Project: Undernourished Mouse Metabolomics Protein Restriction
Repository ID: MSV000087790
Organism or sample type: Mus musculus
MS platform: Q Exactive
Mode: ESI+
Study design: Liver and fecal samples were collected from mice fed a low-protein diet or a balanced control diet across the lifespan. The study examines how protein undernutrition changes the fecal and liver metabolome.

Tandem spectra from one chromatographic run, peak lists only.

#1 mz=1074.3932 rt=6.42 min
strong (>30%): 105.037 107.052
medium (5-30%): 69.036 95.052 127.043 213.097 267.094
weak (<5%): 79.057 97.031 119.053 231.072 249.083

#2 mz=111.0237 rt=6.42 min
strong (>30%): 88.007 97.012
medium (5-30%): 70.067 79.001
weak (<5%): 59.973 84.912 87.007 88.095 89.004 93.048 93.073 103.965

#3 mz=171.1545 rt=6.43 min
strong (>30%): 72.047 83.088 89.074 171.154
medium (5-30%): 55.056
weak (<5%): 69.072 111.084

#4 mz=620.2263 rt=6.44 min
strong (>30%): 561.210 620.226
medium (5-30%): 476.475 487.173 502.196 609.002
weak (<5%): 81.072 132.831 160.189 180.834 293.961 403.317

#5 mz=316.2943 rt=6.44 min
strong (>30%): 60.046 316.294
medium (5-30%): 55.056 67.056 79.057 81.072 83.088 95.088 123.084 245.121 280.271 281.217 298.284
weak (<5%): 69.072 87.991 109.104 122.881 240.741

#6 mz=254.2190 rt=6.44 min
strong (>30%): 67.056 81.072 93.073 95.088 109.105 121.105 135.121 237.191
medium (5-30%): 55.056 57.035 69.072 79.057 83.088 91.057 119.089 123.121 201.170 254.219

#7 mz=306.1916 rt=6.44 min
strong (>30%): 151.080 306.191
medium (5-30%): 95.088 122.076 123.084 126.108 150.072 162.072 191.112 270.169 288.180
weak (<5%): 107.052 137.100 152.087 164.088 178.068 189.096 255.146

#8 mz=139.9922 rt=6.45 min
strong (>30%): 116.976
medium (5-30%): 57.937 58.067 83.063 98.964

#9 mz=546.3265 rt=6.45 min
strong (>30%): 395.306 413.317 466.367
medium (5-30%): 79.057 81.072 93.072 95.088 97.104 105.073 107.089 109.104 119.089 143.090 145.105 157.106 159.122 199.155 269.200

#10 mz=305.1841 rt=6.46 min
strong (>30%): 151.080 189.097
medium (5-30%): 55.056 67.056 81.072 95.088 109.104 123.084 135.084 163.080 177.096 191.112 203.113 259.140 259.177 269.161 287.173 305.183

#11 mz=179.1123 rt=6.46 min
strong (>30%): 57.035 179.112
medium (5-30%): 109.068 109.123 110.121 137.101 151.035 151.080

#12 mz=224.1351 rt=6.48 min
strong (>30%): 93.073 165.060 224.135
medium (5-30%): 58.067 60.083 79.057 91.057 113.967 119.053 121.068 141.962 155.979 159.974
weak (<5%): 95.052 97.972 131.978 177.962 200.979

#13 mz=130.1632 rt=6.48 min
strong (>30%): 88.115 130.163
medium (5-30%): 57.072 74.026 74.099 78.001 87.007 113.967
weak (<5%): 70.067 74.102 84.084 86.099 96.012

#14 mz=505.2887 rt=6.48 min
strong (>30%): 67.056 76.024 79.057 91.057 116.020 117.073 162.027 179.054
medium (5-30%): 58.997 81.072 93.073 95.088 105.073 119.089 129.074 131.089 143.090 144.016

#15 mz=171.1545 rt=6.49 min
strong (>30%): 72.047 83.088 89.074 171.154
medium (5-30%): 55.056
weak (<5%): 69.072 111.084 115.860 135.084 138.137 140.055

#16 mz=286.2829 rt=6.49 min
strong (>30%): 268.271
medium (5-30%): 55.056 56.051 57.072 67.056 69.072 71.088 81.072 83.088 95.088 97.104 238.260 250.260
weak (<5%): 79.057 82.068 83.051 93.073 109.104

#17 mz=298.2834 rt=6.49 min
strong (>30%): 280.272
medium (5-30%): 55.056 56.052 57.072 67.056 69.072 79.057 81.072 82.068 83.088 91.057 93.072 95.089 109.105 133.069 133.105 134.072 250.260

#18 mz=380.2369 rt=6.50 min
strong (>30%): 75.029 151.080 191.112 230.164
medium (5-30%): 67.056 69.072 81.072 92.056 95.088 105.073 111.120 123.084 139.117 177.096 242.165 271.177
weak (<5%): 93.073 203.113

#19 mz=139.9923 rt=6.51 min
strong (>30%): 116.975
medium (5-30%): 57.937 58.067 72.083 83.063
weak (<5%): 86.048

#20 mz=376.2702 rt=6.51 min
strong (>30%): 57.072 376.270
medium (5-30%): 209.135 275.183 292.211 293.194 302.195
weak (<5%): 125.075 125.099 126.059 208.150 210.118 218.136 219.119 252.951 325.693 344.317

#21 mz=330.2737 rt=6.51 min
strong (>30%): 71.088 79.056 81.072 93.073 95.088 98.987 99.083 151.116 161.137 179.148 277.224
medium (5-30%): 67.056 83.088 91.057 97.104 107.089 163.116 295.236

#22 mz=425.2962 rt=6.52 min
strong (>30%): 75.029 151.080 191.112 230.164 380.236
medium (5-30%): 69.072 81.072 92.056 95.088 111.120 123.084 139.116 149.100 177.096 203.113 242.165 271.177 362.225

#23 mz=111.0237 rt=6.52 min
strong (>30%): 88.007 97.012
medium (5-30%): 70.067
weak (<5%): 77.880 77.885 79.001 83.063 87.007 89.005 93.047

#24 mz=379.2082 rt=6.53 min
strong (>30%): 91.057 93.073 95.088 105.073 379.206
medium (5-30%): 67.056 71.015 71.088 79.056 81.072 85.104 107.089 113.100 117.073 119.020 119.089 313.193 361.199

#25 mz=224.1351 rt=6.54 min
strong (>30%): 93.073 165.060 224.135
medium (5-30%): 58.067 60.083 79.057 91.057 97.972 113.967 119.053 121.068 141.963 159.974
weak (<5%): 56.944 95.052 131.978 155.979 200.978

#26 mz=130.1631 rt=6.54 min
strong (>30%): 88.115 130.163
medium (5-30%): 57.072 74.026 74.099 87.007 113.967
weak (<5%): 74.029 78.001 84.083 85.067 86.099

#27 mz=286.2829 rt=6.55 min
strong (>30%): 268.271
medium (5-30%): 55.056 56.051 57.072 67.056 69.072 79.056 95.089 102.032 187.055 238.259 246.772 250.260 270.235

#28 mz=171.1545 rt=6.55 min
strong (>30%): 72.047 89.074 171.154
medium (5-30%): 55.056 83.088
weak (<5%): 69.072 92.040 96.044 111.084 130.163

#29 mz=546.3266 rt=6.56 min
strong (>30%): 395.306 413.317
medium (5-30%): 81.072 91.057 93.073 95.088 105.073 107.089 119.089 123.084 145.106 147.122 157.105 159.121 171.121 173.138 213.171 466.369

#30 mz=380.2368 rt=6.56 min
strong (>30%): 75.029 151.080 191.112 230.164
medium (5-30%): 69.072 81.072 92.056 95.088 111.120 123.084 139.116 177.096 242.164 271.177 289.188 380.236
weak (<5%): 135.084 203.113

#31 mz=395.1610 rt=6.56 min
strong (>30%): 107.052 195.071 301.115 377.273 378.277
medium (5-30%): 57.072 58.075 153.059 177.060 183.071 289.116
weak (<5%): 141.059 147.048 149.064 179.039 207.072 293.215 303.198

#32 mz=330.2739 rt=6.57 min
strong (>30%): 55.056 67.056 71.088 81.072 83.088 97.104 99.083 125.100 189.118 268.271 269.275 277.224 295.236
medium (5-30%): 79.056 95.088 107.089 151.116 179.148

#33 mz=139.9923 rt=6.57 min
strong (>30%): 116.975
medium (5-30%): 57.937 58.067 70.067 83.062
weak (<5%): 52.927 59.022 63.997 132.133

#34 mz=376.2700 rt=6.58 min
strong (>30%): 57.072 376.270
medium (5-30%): 126.058 209.135 275.183 292.210 293.196 302.195
weak (<5%): 125.075 174.816

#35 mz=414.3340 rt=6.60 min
strong (>30%): 184.175 198.191 396.323
medium (5-30%): 55.056 69.072 81.072 83.088 93.073 95.088 107.089 135.085 149.137 152.148 175.117 198.155 212.171 378.312 414.332

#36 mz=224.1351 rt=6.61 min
strong (>30%): 93.073 165.060 224.135
medium (5-30%): 58.067 60.083 79.057 91.057 97.972 113.967 119.053 121.069 141.963 155.979 159.974
weak (<5%): 56.944 72.939 105.048 200.978

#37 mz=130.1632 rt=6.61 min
strong (>30%): 87.007 88.115 130.163
medium (5-30%): 57.072 74.026 74.099 78.001 113.967
weak (<5%): 78.005 84.047 84.083 85.067 86.009 86.099 96.012 112.971 113.961

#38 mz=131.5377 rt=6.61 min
strong (>30%): 86.099 88.007 97.012
medium (5-30%): 69.072 79.001 115.967
weak (<5%): 87.007 100.017 116.975

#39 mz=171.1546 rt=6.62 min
strong (>30%): 72.047 89.074 171.154
medium (5-30%): 55.056 83.088
weak (<5%): 54.052

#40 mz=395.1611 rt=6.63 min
strong (>30%): 107.052 195.071 301.116
medium (5-30%): 78.923 81.072 141.059 149.063 153.059 177.060 183.071 201.886 207.071 241.780 271.129 289.116 299.133
weak (<5%): 51.969 69.999

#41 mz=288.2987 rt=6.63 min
strong (>30%): 60.046 270.287 288.298
medium (5-30%): 55.056 67.056 69.072 81.072 83.088 95.088 173.155 224.871 240.275 252.277 283.146
weak (<5%): 79.057

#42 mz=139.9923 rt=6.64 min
strong (>30%): 116.976
medium (5-30%): 57.937 58.067 69.072 83.063
weak (<5%): 72.083 135.931

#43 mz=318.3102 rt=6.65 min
strong (>30%): 60.046 318.309
medium (5-30%): 56.051 57.072 69.072 95.089 109.104 282.287 300.298
weak (<5%): 55.056 67.056 83.068 83.088 300.962

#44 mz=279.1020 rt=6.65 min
strong (>30%): 149.028 201.052 219.064 279.102
medium (5-30%): 67.056 81.072 95.089 173.057
weak (<5%): 92.972 109.104 247.927

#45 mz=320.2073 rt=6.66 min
strong (>30%): 164.088 165.096 320.207
medium (5-30%): 109.105 121.068 136.092 137.100 166.099 176.088 302.196
weak (<5%): 55.945 83.088 94.965 99.943

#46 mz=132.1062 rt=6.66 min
strong (>30%): 86.099 88.007 89.005
medium (5-30%): 69.072 97.012 98.010 115.968 117.963
weak (<5%): 79.999 116.975 118.971 132.106

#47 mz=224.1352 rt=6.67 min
strong (>30%): 93.073 165.060 224.135
medium (5-30%): 58.067 60.083 79.057 91.057 97.972 113.967 119.052 121.068 141.963 159.974
weak (<5%): 56.944 72.939 95.052 155.979 200.978

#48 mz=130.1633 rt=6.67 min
strong (>30%): 88.115 130.163
medium (5-30%): 57.072 74.026 74.099 87.007 113.967
weak (<5%): 67.056 70.067 71.094 78.001 84.047 84.083 112.079

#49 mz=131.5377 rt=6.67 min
strong (>30%): 86.099 88.007
medium (5-30%): 97.012 115.968
weak (<5%): 69.072 79.001 89.118 116.975

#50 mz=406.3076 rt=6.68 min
strong (>30%): 147.121 325.262 371.269
medium (5-30%): 81.073 105.073 109.104 119.089 133.105 145.106 159.122 197.138 213.169 267.028 307.249 341.269 353.257 389.279

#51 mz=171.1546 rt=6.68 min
strong (>30%): 72.047 83.088 89.074 171.154
medium (5-30%): 55.056

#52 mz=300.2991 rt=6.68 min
strong (>30%): 282.288
medium (5-30%): 55.056 56.051 57.072 67.056 69.072 81.072 83.088 95.088 97.104 252.277 264.275
weak (<5%): 60.046 79.057 82.068 96.083 107.089 228.840

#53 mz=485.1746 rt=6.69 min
strong (>30%): 107.052 165.023 177.023 195.035 297.084 379.129 391.129
medium (5-30%): 81.036 95.052 109.032 121.068 183.034 253.057 271.068 273.084 285.084 313.284 485.174

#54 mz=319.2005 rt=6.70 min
strong (>30%): 165.096 301.190
medium (5-30%): 55.056 60.046 85.893 93.073 109.105 112.857 149.100 177.096 189.096 203.113 283.177 319.200

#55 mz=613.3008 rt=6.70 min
strong (>30%): 126.026 337.262 462.281 480.292 498.303
medium (5-30%): 95.088 107.089 145.106 157.106 159.121 185.138 199.154 208.070 209.139 213.170 227.150 319.251 516.315

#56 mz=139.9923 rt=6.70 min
strong (>30%): 116.975
medium (5-30%): 57.937 58.067 98.964
weak (<5%): 62.981

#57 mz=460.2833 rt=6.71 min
strong (>30%): 119.089
medium (5-30%): 69.036 107.089 135.084 415.224
weak (<5%): 91.057 133.069 281.146

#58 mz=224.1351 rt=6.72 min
strong (>30%): 93.073 165.059 224.135
medium (5-30%): 56.944 58.067 60.083 79.057 91.057 97.972 113.967 119.053 121.068 141.963 155.979 159.974 200.978
weak (<5%): 77.041 105.048

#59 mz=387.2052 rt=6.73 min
strong (>30%): 57.072 175.021 331.140 387.202
medium (5-30%): 55.056 57.035 64.929 71.051 79.056 83.052 84.986 101.063 105.073 173.192 310.793 380.244

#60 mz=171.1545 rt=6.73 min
strong (>30%): 72.047 89.074 171.154
medium (5-30%): 55.056 83.088
weak (<5%): 166.099

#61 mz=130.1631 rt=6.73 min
strong (>30%): 87.007 88.115 130.163
medium (5-30%): 57.072 74.026 74.099 78.001 113.967
weak (<5%): 84.083 86.099

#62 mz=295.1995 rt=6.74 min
strong (>30%): 57.072 85.031 101.026 133.069 221.124 295.199
medium (5-30%): 55.020 73.031 81.072 83.088 105.073 119.089 121.105 133.105 139.116 175.117 193.128 239.135

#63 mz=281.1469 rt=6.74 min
strong (>30%): 69.036 107.089 135.085
medium (5-30%): 55.056 57.035 61.030 71.051 81.036 81.072 83.052 85.031 91.057 95.089 105.073 109.104 119.089 129.058 147.069

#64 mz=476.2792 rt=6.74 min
strong (>30%): 119.089 133.069
medium (5-30%): 69.036 81.036 81.072 91.057 107.089 133.079 135.085 297.142 415.222
weak (<5%): 83.052 119.139 173.136 252.052 275.335 440.855

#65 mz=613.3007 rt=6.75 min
strong (>30%): 126.026 337.262 462.281 480.292 498.303
medium (5-30%): 95.088 107.089 133.105 157.106 159.122 199.154 208.070 209.139 213.170 227.150 227.186 319.251 516.315

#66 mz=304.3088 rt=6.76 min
strong (>30%): 58.067 91.057 304.309
medium (5-30%): 113.063 212.244
weak (<5%): 81.072 88.087 218.990

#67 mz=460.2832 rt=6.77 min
strong (>30%): 119.089
medium (5-30%): 69.036 107.089 135.084 415.223
weak (<5%): 91.057 281.146

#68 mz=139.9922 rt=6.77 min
strong (>30%): 116.975
medium (5-30%): 57.937 58.067 83.063
weak (<5%): 51.971 128.874 128.939

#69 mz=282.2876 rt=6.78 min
strong (>30%): 282.287
medium (5-30%): 55.056 56.051 67.056 69.072 81.072 95.088 108.092 135.084 136.088 252.275 264.276
weak (<5%): 57.072 71.088 79.056 82.067 83.088 107.089

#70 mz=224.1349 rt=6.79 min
strong (>30%): 93.073 165.059 224.135
medium (5-30%): 58.067 60.083 72.939 79.057 91.057 97.972 113.967 119.053 121.068 141.963 155.980 159.974 200.979
weak (<5%): 131.978 177.962

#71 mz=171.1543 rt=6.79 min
strong (>30%): 72.047 89.074 171.154
medium (5-30%): 55.056 83.088
weak (<5%): 70.079

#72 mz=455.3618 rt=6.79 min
strong (>30%): 198.191 437.349
medium (5-30%): 55.056 69.072 81.072 83.088 95.088 97.104 98.987 121.105 155.015 166.164 212.170 391.342 392.326 409.353 410.337 455.361

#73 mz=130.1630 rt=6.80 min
strong (>30%): 87.007 88.115 130.163
medium (5-30%): 57.072 74.026 74.099 78.001 113.967
weak (<5%): 84.083 86.009 96.012

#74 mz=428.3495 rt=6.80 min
strong (>30%): 198.191 410.338
medium (5-30%): 55.056 67.056 69.072 79.056 81.072 83.088 93.073 95.088 97.104 107.088 149.100 166.164 212.171 392.326 428.349
weak (<5%): 121.105
